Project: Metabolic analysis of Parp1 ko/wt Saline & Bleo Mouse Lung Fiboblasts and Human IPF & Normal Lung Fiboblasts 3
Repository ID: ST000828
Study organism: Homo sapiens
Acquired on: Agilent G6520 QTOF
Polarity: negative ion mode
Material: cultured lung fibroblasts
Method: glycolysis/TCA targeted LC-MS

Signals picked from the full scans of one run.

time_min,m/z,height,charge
6.60,292.070,7.9e2,-
6.60,345.088,7.1e2,-
6.61,318.061,8.6e2,-
6.61,216.032,6.3e2,-
6.63,318.058,1.1e3,-
6.63,325.013,1.0e3,-
6.63,379.079,7.2e2,-
6.65,357.929,8.7e2,-
6.65,757.973,6.1e2,-
6.66,305.024,9.9e2,-
6.66,303.230,8.5e2,-
6.66,92.927,8.5e2,-
6.66,181.008,6.8e2,-
6.68,887.562,6.2e2,-
6.70,969.001,7.7e2,-
6.70,117.076,6.8e2,-
6.70,292.073,6.6e2,-
6.70,222.030,6.1e2,-
6.70,213.964,6.0e2,-
6.71,341.004,6.5e2,-
6.73,249.975,7.6e2,-
6.75,1046.008,8.4e2,-
6.75,113.021,7.2e2,-
6.75,387.015,6.5e2,-
6.76,1007.996,9.5e2,-
6.76,129.092,6.1e2,-
6.78,339.028,1.0e3,-
6.78,208.935,6.6e2,-
6.78,166.079,6.6e2,-
6.78,242.080,5.6e2,-
6.81,150.040,1.5e3,-
6.81,274.052,9.7e2,-
6.81,181.007,6.0e2,-
6.83,174.989,9.7e2,-
6.83,253.133,9.4e2,-
6.85,262.058,7.3e2,-
6.85,757.978,7.0e2,-
6.86,174.993,7.9e2,-
6.86,329.093,5.9e2,-
6.88,149.046,1.2e3,-
